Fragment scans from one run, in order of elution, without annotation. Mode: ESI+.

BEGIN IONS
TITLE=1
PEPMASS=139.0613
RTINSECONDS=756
57.9357 26
63.0533 5
69.0455 28
97.0649 5
104.0022 5
115.9635 24
115.9710 7
116.9721 100
121.0644 5
128.8495 5
139.0614 37
END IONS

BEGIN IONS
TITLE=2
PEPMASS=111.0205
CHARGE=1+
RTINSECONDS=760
78.9949 8
88.0047 49
97.0100 100
106.0045 5
106.0152 11
111.0209 16
END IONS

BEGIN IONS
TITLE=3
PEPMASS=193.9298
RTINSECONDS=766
58.0659 21
126.1637 13
135.0438 100
149.0596 36
167.9683 28
188.9243 87
193.9287 18
END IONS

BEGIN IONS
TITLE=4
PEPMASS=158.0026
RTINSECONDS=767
97.0080 35
106.9923 18
125.0025 100
END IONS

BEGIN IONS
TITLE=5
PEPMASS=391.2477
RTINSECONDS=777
57.0708 11
71.0862 11
149.0232 100
167.0339 10
355.2253 5
END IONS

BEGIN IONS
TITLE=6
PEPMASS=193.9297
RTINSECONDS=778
58.0659 24
84.8683 13
133.9260 27
133.9856 12
135.0438 100
149.0597 43
167.9679 33
170.9149 16
188.9243 75
193.9289 23
END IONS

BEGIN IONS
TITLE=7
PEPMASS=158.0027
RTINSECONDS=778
97.0080 35
106.9924 16
125.0026 100
END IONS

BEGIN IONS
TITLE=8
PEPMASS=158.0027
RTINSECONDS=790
78.9977 4
97.0080 32
106.9921 16
125.0025 100
END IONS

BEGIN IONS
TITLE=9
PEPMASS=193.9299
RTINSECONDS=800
58.0659 20
69.0566 13
88.8850 14
133.9264 19
135.0439 100
149.0597 23
149.9567 15
167.9679 39
183.7839 14
188.9241 87
193.9300 33
END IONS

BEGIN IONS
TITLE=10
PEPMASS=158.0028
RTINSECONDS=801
97.0080 32
106.9921 15
125.0025 100
END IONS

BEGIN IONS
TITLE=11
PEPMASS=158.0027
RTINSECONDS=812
97.0080 33
106.9922 16
125.0026 100
END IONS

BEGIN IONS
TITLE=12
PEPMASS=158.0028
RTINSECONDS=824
78.9977 4
97.0081 31
106.9921 15
125.0026 100
END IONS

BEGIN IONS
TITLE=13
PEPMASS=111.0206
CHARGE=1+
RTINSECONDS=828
55.0550 9
78.9949 41
88.0047 41
96.8847 6
97.0100 100
106.0148 11
111.0207 61
END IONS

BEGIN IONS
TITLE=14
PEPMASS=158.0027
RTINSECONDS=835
97.0080 41
106.9924 19
125.0026 100
END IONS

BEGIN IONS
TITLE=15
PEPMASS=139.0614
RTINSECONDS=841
57.9357 24
69.0455 11
98.9619 6
115.9642 27
116.9720 100
139.0614 11
END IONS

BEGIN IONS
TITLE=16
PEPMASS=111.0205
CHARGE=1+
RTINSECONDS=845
51.0180 5
55.0551 8
59.9832 7
63.8847 6
78.9951 56
88.0048 67
90.8699 7
97.0099 100
101.0256 8
106.0043 8
106.0151 19
111.0209 78
END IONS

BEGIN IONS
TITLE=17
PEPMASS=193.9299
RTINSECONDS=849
50.9796 9
58.0659 11
107.9738 9
133.9257 11
135.0442 100
149.0597 23
149.9582 18
167.1709 10
167.9683 23
188.9245 69
193.9302 19
END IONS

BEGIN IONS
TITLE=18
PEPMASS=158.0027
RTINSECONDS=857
97.0080 35
106.9922 18
125.0026 100
END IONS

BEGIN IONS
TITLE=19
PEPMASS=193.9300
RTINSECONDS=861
58.0661 25
113.9631 17
133.9262 24
135.0441 100
149.0598 28
158.0564 13
167.9677 32
186.9849 14
188.9238 66
193.9303 20
END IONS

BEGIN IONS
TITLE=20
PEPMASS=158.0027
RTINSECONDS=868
97.0081 33
106.9920 18
125.0026 100
END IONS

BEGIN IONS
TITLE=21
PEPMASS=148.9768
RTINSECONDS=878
105.0339 100
121.0285 57
121.0373 8
132.9251 10
135.1733 8
END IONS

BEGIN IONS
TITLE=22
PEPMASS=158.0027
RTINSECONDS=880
97.0080 43
106.9922 20
125.0025 100
END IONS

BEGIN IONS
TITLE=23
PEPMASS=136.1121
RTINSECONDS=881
61.4704 6
65.2648 5
68.4387 6
75.7016 11
83.3360 6
103.8334 8
126.6382 8
136.1120 100
END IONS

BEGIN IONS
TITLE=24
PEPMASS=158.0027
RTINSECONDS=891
97.0081 36
106.9920 13
125.0026 100
END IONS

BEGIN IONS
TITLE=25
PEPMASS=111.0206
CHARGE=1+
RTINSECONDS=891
78.9952 27
78.9990 5
88.0047 49
97.0100 100
106.0151 14
111.0209 44
END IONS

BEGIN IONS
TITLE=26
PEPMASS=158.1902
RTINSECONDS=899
55.9352 12
97.0081 35
106.9923 19
125.0026 100
125.9608 6
128.9510 7
146.9614 13
153.9556 10
158.1899 46
END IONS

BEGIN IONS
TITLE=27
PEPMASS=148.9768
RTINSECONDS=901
65.0395 27
105.0338 38
121.0286 100
127.0811 17
END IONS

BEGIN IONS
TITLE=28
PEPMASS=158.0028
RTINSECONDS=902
97.0079 29
106.9923 16
125.0026 100
END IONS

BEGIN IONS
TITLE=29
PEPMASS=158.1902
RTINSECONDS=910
55.9353 14
72.9380 4
97.0080 39
106.9919 18
125.0026 100
128.9504 9
146.9614 13
153.9554 7
158.1901 87
END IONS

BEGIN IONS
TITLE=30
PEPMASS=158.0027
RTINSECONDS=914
97.0079 32
106.9924 22
125.0026 100
END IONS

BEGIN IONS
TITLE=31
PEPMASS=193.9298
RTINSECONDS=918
58.0660 25
68.9571 9
109.8748 9
131.9743 9
133.9259 16
135.0439 100
149.0600 27
149.9584 13
165.8584 10
167.9676 23
170.9721 10
188.9246 63
190.1334 10
193.9301 26
END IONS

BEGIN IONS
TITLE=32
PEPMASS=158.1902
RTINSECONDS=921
55.9353 9
97.0079 37
106.9923 15
125.0025 100
128.9510 9
146.9616 12
158.1903 42
END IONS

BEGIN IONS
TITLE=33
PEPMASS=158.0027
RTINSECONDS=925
97.0079 37
106.9923 22
125.0026 100
END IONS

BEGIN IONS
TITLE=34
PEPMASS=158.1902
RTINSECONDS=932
55.9353 14
97.0080 41
106.9921 15
125.0025 100
146.9611 13
153.9553 7
158.1904 33
END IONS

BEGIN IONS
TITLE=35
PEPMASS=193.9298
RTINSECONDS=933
58.0659 33
86.8981 11
135.0439 100
149.0123 15
149.0595 30
167.9681 29
188.9243 77
193.9299 33
END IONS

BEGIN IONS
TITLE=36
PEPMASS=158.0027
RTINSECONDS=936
97.0081 28
106.9922 15
125.0025 100
END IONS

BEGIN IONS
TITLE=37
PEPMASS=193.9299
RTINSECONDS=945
58.0660 22
133.9261 23
135.0441 100
149.0599 28
149.9571 16
167.9677 19
170.9742 11
188.9240 56
193.9298 15
END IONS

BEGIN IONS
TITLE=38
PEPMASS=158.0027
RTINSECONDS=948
97.0081 36
106.9921 19
125.0026 100
END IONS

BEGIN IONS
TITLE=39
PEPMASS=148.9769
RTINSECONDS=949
74.9598 14
82.0247 15
85.9720 16
121.0285 100
END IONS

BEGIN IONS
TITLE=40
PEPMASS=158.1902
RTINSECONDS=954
55.9353 11
97.0080 35
106.9922 13
125.0025 100
135.9454 4
146.9611 11
153.9556 6
158.1899 20
END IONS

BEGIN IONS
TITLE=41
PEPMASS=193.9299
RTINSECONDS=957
58.0659 31
74.0601 13
88.0222 13
93.9791 16
133.9261 21
135.0435 100
149.0600 38
167.9686 40
170.9728 17
188.9241 70
193.9302 46
END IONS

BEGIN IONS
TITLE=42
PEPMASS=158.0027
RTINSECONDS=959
78.9976 4
97.0081 30
106.9924 17
125.0025 100
END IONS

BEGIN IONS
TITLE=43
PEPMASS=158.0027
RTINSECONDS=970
97.0081 34
106.9920 15
125.0026 100
END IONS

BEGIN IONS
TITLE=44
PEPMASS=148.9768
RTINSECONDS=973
65.0393 14
117.0654 16
121.0282 100
END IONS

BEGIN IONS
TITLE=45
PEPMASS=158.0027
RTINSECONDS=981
97.0080 36
106.9924 22
125.0026 100
END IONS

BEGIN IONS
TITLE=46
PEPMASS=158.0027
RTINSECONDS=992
97.0079 30
106.9925 17
125.0026 100
END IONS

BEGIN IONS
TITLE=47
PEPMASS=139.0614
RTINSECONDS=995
57.9356 21
68.9844 5
69.0455 66
88.9090 6
92.1173 6
93.9380 6
115.9643 18
116.9721 100
121.0511 9
139.0613 72
END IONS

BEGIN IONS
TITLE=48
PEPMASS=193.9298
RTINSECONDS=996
58.0660 22
59.9993 7
70.0638 11
135.0440 100
142.1466 9
149.0596 34
149.9569 14
167.9680 21
174.0689 9
188.9239 59
END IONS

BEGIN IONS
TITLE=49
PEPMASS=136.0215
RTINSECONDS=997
65.0066 5
91.0549 7
106.9637 6
114.0463 6
121.0897 6
136.0216 100
END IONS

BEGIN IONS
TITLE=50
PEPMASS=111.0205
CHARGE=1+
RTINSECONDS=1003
55.0553 5
78.9951 30
83.0499 5
88.0047 38
88.0092 5
97.0099 100
106.0153 14
111.0207 45
END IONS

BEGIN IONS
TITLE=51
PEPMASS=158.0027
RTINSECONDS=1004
97.0081 34
106.9922 18
125.0026 100
END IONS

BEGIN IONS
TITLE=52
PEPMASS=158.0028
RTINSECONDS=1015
97.0080 35
106.9920 14
125.0025 100
END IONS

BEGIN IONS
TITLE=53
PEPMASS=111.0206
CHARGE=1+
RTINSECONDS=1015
55.0551 8
78.9949 21
88.0047 51
93.0381 4
97.0099 100
106.0150 19
111.0207 37
END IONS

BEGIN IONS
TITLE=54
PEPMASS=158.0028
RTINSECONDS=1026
97.0081 33
106.9923 20
125.0026 100
END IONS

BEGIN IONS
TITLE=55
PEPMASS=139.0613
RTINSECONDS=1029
56.9657 6
57.9357 19
69.0456 27
98.9618 4
115.9644 30
116.9721 100
139.0611 33
END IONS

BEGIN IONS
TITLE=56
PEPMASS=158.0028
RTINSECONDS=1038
97.0081 33
106.9922 19
125.0026 100
END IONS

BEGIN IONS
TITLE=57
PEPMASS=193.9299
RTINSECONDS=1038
58.0661 15
64.9539 8
135.0441 100
149.0597 35
149.9569 14
167.9682 11
168.1537 8
188.9245 62
193.9295 17
END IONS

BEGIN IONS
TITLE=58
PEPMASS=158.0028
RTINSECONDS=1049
97.0080 31
106.9921 17
125.0025 100
END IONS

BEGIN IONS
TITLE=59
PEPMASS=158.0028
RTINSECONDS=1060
97.0080 33
106.9922 19
125.0025 100
END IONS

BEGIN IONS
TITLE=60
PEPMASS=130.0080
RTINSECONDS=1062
66.0981 4
84.0450 10
87.0047 12
97.0082 100
98.8877 5
106.9634 6
120.0239 24
END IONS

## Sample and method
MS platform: Q Exactive
Study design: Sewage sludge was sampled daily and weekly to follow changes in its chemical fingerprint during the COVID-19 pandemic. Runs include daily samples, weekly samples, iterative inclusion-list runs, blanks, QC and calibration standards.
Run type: pooled QC
Method: iterative inclusion list acquisition
Title: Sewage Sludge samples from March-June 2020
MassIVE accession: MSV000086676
